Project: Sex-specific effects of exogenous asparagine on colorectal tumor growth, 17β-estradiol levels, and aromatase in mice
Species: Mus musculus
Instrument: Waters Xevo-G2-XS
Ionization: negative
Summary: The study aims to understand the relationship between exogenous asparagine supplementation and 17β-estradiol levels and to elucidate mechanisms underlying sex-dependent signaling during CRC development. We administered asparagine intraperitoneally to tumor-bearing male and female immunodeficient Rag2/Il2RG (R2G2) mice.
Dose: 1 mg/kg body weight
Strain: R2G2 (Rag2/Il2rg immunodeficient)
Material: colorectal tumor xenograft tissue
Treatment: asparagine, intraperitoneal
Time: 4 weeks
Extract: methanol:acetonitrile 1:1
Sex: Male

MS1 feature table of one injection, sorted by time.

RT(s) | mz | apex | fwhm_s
257 | 950.378 | 1.1e3 | 3
257 | 322.077 | 7.3e2 | 4
258 | 437.216 | 2.4e3 | 3
258 | 146.081 | 1.4e3 | 3
258 | 116.034 | 2.4e3 | 5
259 | 88.039 | 1.1e3 | 4
259 | 924.369 | 7.5e2 | 3
260 | 340.122 | 3.7e3 | 9
260 | 324.092 | 1.7e3 | 11
260 | 354.102 | 2.4e3 | 9
260 | 353.101 | 1.6e3 | 7
261 | 133.012 | 4.4e3 | 10
261 | 352.179 | 1.4e3 | 5
261 | 103.002 | 1.4e3 | 15
261 | 144.028 | 1.5e3 | 20
261 | 365.117 | 1.2e3 | 8
262 | 412.107 | 2.0e3 | 9
263 | 191.018 | 7.0e3 | 13
263 | 282.083 | 1.2e3 | 4
265 | 181.046 | 1.5e3 | 4
265 | 284.081 | 1.3e3 | 2
265 | 219.104 | 9.5e2 | 3
265 | 161.007 | 8.0e2 | 16
266 | 202.024 | 8.3e2 | 26
267 | 305.017 | 1.9e3 | 4
269 | 217.002 | 4.4e3 | 5
269 | 195.043 | 7.9e2 | 4
269 | 139.024 | 3.9e3 | 10
270 | 201.024 | 3.9e3 | 26
272 | 148.042 | 2.1e3 | 6
272 | 255.229 | 1.5e3 | 7
273 | 278.084 | 1.2e3 | 7
274 | 341.081 | 1.6e3 | 16
274 | 202.985 | 1.5e3 | 18
274 | 147.028 | 9.1e2 | 11
275 | 187.007 | 8.8e2 | 16
276 | 309.108 | 8.8e2 | 3
276 | 137.034 | 8.4e2 | 3
276 | 518.280 | 7.8e2 | 3
277 | 217.002 | 3.2e3 | 2
277 | 255.229 | 1.3e3 | 6
278 | 304.066 | 2.1e3 | 2
278 | 403.100 | 1.2e3 | 2
278 | 210.997 | 1.0e3 | 3
278 | 271.000 | 2.1e3 | 6
278 | 411.980 | 1.5e3 | 3
278 | 396.004 | 1.3e3 | 2
280 | 250.022 | 9.4e2 | 4
281 | 374.034 | 4.0e3 | 4
281 | 106.979 | 1.2e3 | 5
281 | 79.956 | 4.8e3 | 5
281 | 624.063 | 4.4e3 | 4
281 | 1124.121 | 2.5e3 | 6
281 | 251.014 | 1.2e3 | 3
281 | 1061.616 | 1.1e3 | 7
281 | 749.076 | 5.2e3 | 4
281 | 874.090 | 4.4e3 | 5
281 | 999.107 | 3.4e3 | 6
281 | 936.600 | 8.6e2 | 6
282 | 1186.627 | 7.7e2 | 5
283 | 281.247 | 8.4e2 | 3
286 | 116.034 | 6.3e3 | 2
286 | 104.033 | 8.6e2 | 3
286 | 1146.098 | 8.0e2 | 6
286 | 98.023 | 7.4e2 | 3
287 | 326.107 | 7.5e2 | 5
287 | 896.066 | 7.4e2 | 3
287 | 1021.086 | 7.9e2 | 3
287 | 281.244 | 8.8e2 | 3
288 | 771.056 | 8.0e2 | 7
288 | 281.247 | 1.0e3 | 8
288 | 521.029 | 9.4e2 | 7
288 | 396.004 | 1.3e3 | 5
289 | 271.003 | 2.6e3 | 2
289 | 304.068 | 1.9e3 | 7
289 | 308.094 | 1.6e3 | 3
289 | 558.981 | 8.7e2 | 3
289 | 191.018 | 8.6e2 | 9
289 | 543.007 | 7.5e2 | 3
289 | 215.127 | 1.7e3 | 5
289 | 255.229 | 1.5e3 | 16
290 | 180.065 | 6.8e3 | 6
290 | 248.971 | 3.5e3 | 5
290 | 216.999 | 2.3e3 | 26
290 | 286.976 | 1.8e3 | 3
290 | 281.244 | 8.4e2 | 3
291 | 105.018 | 1.4e3 | 4
291 | 400.195 | 7.5e2 | 2
292 | 331.232 | 1.6e3 | 2
292 | 219.098 | 2.7e3 | 2
292 | 181.068 | 1.1e3 | 7
292 | 126.003 | 7.4e2 | 7
293 | 345.247 | 1.5e3 | 8
293 | 218.020 | 8.0e2 | 5
294 | 198.015 | 2.7e3 | 6
294 | 200.032 | 7.4e2 | 7
294 | 267.074 | 8.0e2 | 5
294 | 248.968 | 1.3e3 | 2
294 | 310.007 | 9.8e2 | 4
294 | 240.950 | 5.2e3 | 4
294 | 408.909 | 3.9e3 | 5
294 | 646.875 | 3.6e3 | 4
294 | 534.881 | 2.8e3 | 3
294 | 632.855 | 2.2e3 | 3
294 | 256.963 | 1.9e3 | 2
294 | 296.919 | 1.2e3 | 6
294 | 393.968 | 1.1e3 | 3
294 | 603.937 | 1.0e3 | 4
294 | 560.802 | 8.9e2 | 6
294 | 326.908 | 8.9e2 | 4
294 | 417.935 | 8.1e2 | 2
294 | 522.862 | 8.0e2 | 3
294 | 854.729 | 7.4e2 | 3
294 | 741.852 | 7.3e2 | 3
295 | 436.904 | 6.1e3 | 3
295 | 548.898 | 4.9e3 | 3
295 | 324.910 | 3.9e3 | 4
295 | 128.958 | 2.8e3 | 5
295 | 422.888 | 2.6e3 | 4
295 | 407.985 | 2.5e3 | 4
295 | 784.783 | 2.1e3 | 4
295 | 505.961 | 1.7e3 | 3
295 | 770.771 | 1.5e3 | 4
295 | 882.755 | 1.4e3 | 2
295 | 508.884 | 1.4e3 | 5
295 | 226.934 | 1.4e3 | 5
295 | 520.866 | 1.3e3 | 3
295 | 730.832 | 1.3e3 | 4
295 | 868.746 | 1.2e3 | 3
295 | 144.972 | 1.1e3 | 5
295 | 618.840 | 1.0e3 | 4
295 | 746.854 | 9.6e2 | 3
295 | 242.947 | 9.2e2 | 3
295 | 491.946 | 9.0e2 | 4
295 | 842.828 | 9.0e2 | 3
295 | 980.738 | 9.0e2 | 4
295 | 478.854 | 8.7e2 | 4
295 | 424.886 | 7.8e2 | 3
295 | 494.869 | 7.6e2 | 6
295 | 380.878 | 7.5e2 | 5
295 | 828.811 | 7.5e2 | 3
295 | 606.861 | 7.3e2 | 4
295 | 672.794 | 2.5e3 | 5
295 | 394.893 | 2.0e3 | 6
295 | 744.845 | 1.8e3 | 3
295 | 574.816 | 1.7e3 | 5
295 | 884.751 | 1.4e3 | 4
295 | 658.776 | 1.3e3 | 5
295 | 592.836 | 7.3e2 | 5
295 | 506.883 | 3.2e3 | 4
295 | 686.807 | 3.2e3 | 4
295 | 310.932 | 2.5e3 | 6
295 | 604.861 | 1.5e3 | 4
295 | 490.851 | 1.2e3 | 5
295 | 756.756 | 9.7e2 | 5
296 | 588.829 | 3.0e3 | 4
296 | 410.907 | 1.4e3 | 5
296 | 255.969 | 9.9e2 | 4
296 | 392.877 | 1.3e3 | 7
297 | 378.863 | 7.8e2 | 8
298 | 294.900 | 8.5e2 | 13
299 | 331.232 | 1.3e3 | 5
304 | 281.244 | 7.3e2 | 3
306 | 255.229 | 1.3e3 | 8
307 | 248.971 | 3.6e3 | 18
309 | 281.247 | 9.1e2 | 9
310 | 216.999 | 1.6e3 | 6
312 | 201.111 | 1.7e3 | 3
314 | 201.023 | 1.4e3 | 11
316 | 165.039 | 6.4e3 | 9
317 | 255.229 | 1.3e3 | 5
317 | 217.002 | 1.3e3 | 11
318 | 135.028 | 2.9e3 | 5
318 | 255.232 | 1.1e3 | 7
321 | 94.979 | 8.0e2 | 14
322 | 270.939 | 9.1e2 | 3
322 | 434.944 | 1.3e3 | 1
322 | 354.959 | 1.2e3 | 8
323 | 143.019 | 1.5e3 | 6
323 | 181.009 | 1.3e3 | 2
323 | 346.013 | 1.1e3 | 4
323 | 128.002 | 1.1e3 | 7
323 | 561.978 | 1.0e3 | 5
323 | 734.931 | 9.5e2 | 5
323 | 638.945 | 9.1e2 | 6
323 | 263.011 | 6.0e3 | 6
323 | 532.980 | 3.5e3 | 6
323 | 821.000 | 2.3e3 | 3
323 | 762.958 | 2.0e3 | 4
323 | 844.958 | 1.5e3 | 3
323 | 764.970 | 1.4e3 | 4
323 | 586.954 | 1.4e3 | 5
323 | 926.962 | 1.1e3 | 3
323 | 99.004 | 9.8e2 | 7
323 | 652.921 | 8.4e2 | 3
323 | 485.000 | 7.9e2 | 5
323 | 599.959 | 7.4e2 | 4
323 | 647.970 | 7.3e2 | 3
323 | 358.993 | 6.5e3 | 4
323 | 633.032 | 6.2e3 | 3
323 | 509.019 | 6.1e3 | 4
323 | 738.998 | 4.7e3 | 3
323 | 330.998 | 4.4e3 | 6
323 | 614.981 | 3.9e3 | 5
323 | 440.995 | 3.8e3 | 4
323 | 495.004 | 3.7e3 | 5
323 | 194.987 | 3.7e3 | 5
323 | 628.963 | 3.4e3 | 4
323 | 546.960 | 3.2e3 | 4
323 | 248.994 | 2.6e3 | 5
323 | 701.019 | 2.2e3 | 4
323 | 682.970 | 2.1e3 | 4
323 | 806.982 | 1.9e3 | 3
323 | 668.956 | 1.6e3 | 4
323 | 748.942 | 1.3e3 | 4
323 | 797.040 | 1.0e3 | 3
323 | 654.946 | 9.3e2 | 4
323 | 562.989 | 9.1e2 | 3
323 | 754.978 | 8.0e2 | 2
323 | 750.959 | 7.9e2 | 3
323 | 720.944 | 7.8e2 | 5
324 | 642.978 | 6.2e3 | 4
324 | 619.017 | 4.4e3 | 3
324 | 522.998 | 3.0e3 | 4
324 | 715.034 | 2.6e3 | 3
324 | 680.953 | 2.4e3 | 4
324 | 591.021 | 2.2e3 | 4
324 | 605.002 | 2.1e3 | 3
324 | 464.958 | 2.0e3 | 5
324 | 710.962 | 1.8e3 | 4
324 | 778.988 | 1.8e3 | 3
324 | 316.981 | 1.4e3 | 5
324 | 480.988 | 1.4e3 | 3
324 | 903.003 | 1.3e3 | 3
324 | 687.000 | 1.1e3 | 3
324 | 792.962 | 1.0e3 | 3
324 | 652.933 | 1.0e3 | 5
324 | 912.952 | 1.0e3 | 3
324 | 888.984 | 9.4e2 | 3
324 | 750.951 | 8.7e2 | 3
324 | 797.032 | 8.3e2 | 3
324 | 830.944 | 8.2e2 | 4
324 | 620.965 | 7.5e2 | 3
324 | 478.973 | 5.0e3 | 6
324 | 413.001 | 4.1e3 | 5
324 | 112.984 | 3.9e3 | 5
324 | 724.980 | 3.5e3 | 4
324 | 696.984 | 2.8e3 | 4
324 | 600.966 | 2.6e3 | 5
324 | 577.003 | 1.9e3 | 5
324 | 657.998 | 1.6e3 | 4
324 | 666.943 | 1.6e3 | 4
324 | 398.985 | 1.5e3 | 6
324 | 504.949 | 7.9e2 | 8
324 | 802.945 | 7.7e2 | 3
324 | 402.997 | 7.5e2 | 6
324 | 396.969 | 5.5e3 | 6
324 | 598.953 | 1.9e3 | 6
324 | 575.994 | 1.8e3 | 4
324 | 661.966 | 8.1e2 | 3
324 | 884.930 | 7.8e2 | 5
324 | 329.985 | 7.7e2 | 7
325 | 314.967 | 3.3e3 | 7
325 | 181.007 | 1.4e3 | 8
325 | 615.988 | 7.8e2 | 5
325 | 518.965 | 1.9e3 | 7
325 | 382.953 | 1.9e3 | 6
325 | 584.936 | 1.2e3 | 6
326 | 234.981 | 9.1e2 | 4
326 | 436.961 | 1.6e3 | 8
326 | 300.952 | 1.1e3 | 8
326 | 556.942 | 7.4e2 | 8
326 | 218.949 | 7.4e2 | 3
326 | 232.964 | 3.3e3 | 8
327 | 286.970 | 2.6e3 | 8
327 | 352.943 | 1.7e3 | 7
327 | 338.927 | 7.6e2 | 9
327 | 281.247 | 7.3e2 | 6
327 | 204.968 | 3.3e3 | 8
327 | 368.975 | 3.2e3 | 7
327 | 286.973 | 3.0e3 | 5
327 | 450.977 | 3.0e3 | 7
327 | 434.947 | 1.8e3 | 6
327 | 516.949 | 1.3e3 | 8
327 | 502.934 | 9.4e2 | 8
327 | 420.931 | 8.3e2 | 6
329 | 190.952 | 9.2e2 | 7
329 | 270.939 | 1.4e3 | 6
329 | 217.002 | 9.5e2 | 3
329 | 170.041 | 4.2e3 | 3
329 | 162.959 | 1.2e3 | 5
329 | 310.933 | 1.0e3 | 5
329 | 228.928 | 8.8e2 | 5
330 | 228.931 | 9.2e2 | 3
330 | 276.005 | 7.9e2 | 3
330 | 216.999 | 8.9e2 | 2
331 | 156.025 | 1.2e3 | 8
332 | 135.028 | 1.2e3 | 12
332 | 258.007 | 8.8e2 | 4
332 | 220.029 | 8.0e2 | 5
332 | 241.090 | 3.6e3 | 3
332 | 152.043 | 3.3e3 | 4
332 | 234.046 | 1.8e3 | 4
332 | 365.116 | 1.8e3 | 3
332 | 327.076 | 1.4e3 | 4
333 | 187.095 | 6.9e3 | 3
333 | 88.039 | 3.4e3 | 5
333 | 305.095 | 2.1e3 | 3
333 | 518.165 | 1.3e3 | 3
333 | 198.048 | 5.8e3 | 4
333 | 436.163 | 4.6e3 | 3
333 | 589.214 | 1.2e3 | 3
333 | 112.050 | 9.0e2 | 4
333 | 131.033 | 8.1e2 | 5
333 | 294.068 | 8.0e2 | 5
333 | 458.145 | 9.3e2 | 3
333 | 351.099 | 8.4e2 | 4
334 | 387.094 | 1.2e3 | 4
334 | 255.229 | 1.1e3 | 3
334 | 299.087 | 1.0e3 | 3
334 | 258.004 | 9.2e2 | 4
335 | 281.247 | 8.3e2 | 4
337 | 245.042 | 6.3e3 | 2
337 | 246.982 | 9.7e2 | 3
338 | 255.232 | 1.2e3 | 8
338 | 146.080 | 1.1e3 | 4
338 | 216.999 | 7.4e2 | 4
339 | 248.971 | 2.9e3 | 19
341 | 281.247 | 8.5e2 | 3
342 | 118.049 | 2.5e3 | 23
342 | 255.229 | 1.1e3 | 4
346 | 255.232 | 1.0e3 | 4
346 | 195.049 | 1.3e3 | 10
347 | 165.038 | 2.5e3 | 9
350 | 255.232 | 9.7e2 | 3
351 | 173.080 | 2.4e3 | 3
352 | 255.229 | 1.2e3 | 3
353 | 121.027 | 1.1e3 | 4
353 | 165.017 | 2.3e3 | 1
354 | 94.979 | 7.8e2 | 17
356 | 255.229 | 1.1e3 | 13
356 | 172.956 | 1.1e3 | 15
357 | 255.232 | 8.8e2 | 4
357 | 154.945 | 7.5e2 | 9
358 | 281.247 | 7.6e2 | 10
359 | 165.038 | 2.0e3 | 21
359 | 743.405 | 1.2e3 | 4
360 | 127.049 | 4.4e3 | 6
360 | 227.064 | 8.8e2 | 6
360 | 313.109 | 1.9e3 | 5
360 | 128.034 | 1.4e3 | 6
361 | 156.010 | 9.8e2 | 28
362 | 248.971 | 2.6e3 | 7
362 | 167.042 | 1.1e3 | 9
363 | 272.086 | 1.1e3 | 5
364 | 161.044 | 5.2e3 | 4
364 | 101.022 | 1.7e3 | 4
365 | 104.033 | 1.7e3 | 15
366 | 248.971 | 2.9e3 | 13
367 | 194.904 | 1.0e3 | 10
368 | 255.232 | 1.0e3 | 3
370 | 217.002 | 8.6e2 | 12
370 | 163.023 | 8.1e2 | 22
370 | 302.100 | 2.1e3 | 3
370 | 341.104 | 1.0e3 | 3
370 | 255.229 | 8.5e2 | 2
370 | 256.094 | 1.4e3 | 4
371 | 316.115 | 4.1e3 | 4
371 | 171.004 | 1.9e3 | 4
374 | 298.112 | 1.5e3 | 5
374 | 239.076 | 4.4e3 | 4
374 | 284.098 | 1.9e3 | 4
374 | 225.060 | 1.1e3 | 3
375 | 359.117 | 1.6e3 | 3
375 | 325.123 | 1.2e3 | 6
375 | 161.044 | 3.6e3 | 6
376 | 255.229 | 1.1e3 | 2
376 | 225.057 | 7.8e2 | 3
377 | 131.081 | 1.8e3 | 8
377 | 341.108 | 1.5e3 | 10
377 | 117.018 | 6.1e3 | 6
378 | 656.048 | 2.5e3 | 3
378 | 174.087 | 9.0e2 | 7
378 | 316.529 | 3.4e3 | 3
378 | 522.042 | 2.7e3 | 4
379 | 255.229 | 1.0e3 | 2
379 | 248.971 | 2.7e3 | 5
382 | 242.080 | 7.5e2 | 1
384 | 170.044 | 2.3e3 | 4
384 | 611.041 | 1.2e3 | 4
384 | 144.065 | 1.1e3 | 4
385 | 215.073 | 7.5e2 | 5
386 | 194.904 | 1.6e3 | 7
386 | 154.945 | 1.3e3 | 7
386 | 172.955 | 1.6e3 | 8
387 | 248.971 | 2.7e3 | 62
387 | 324.090 | 1.2e3 | 5
389 | 114.018 | 6.5e3 | 4
389 | 156.029 | 4.7e3 | 4
389 | 387.038 | 1.5e3 | 4
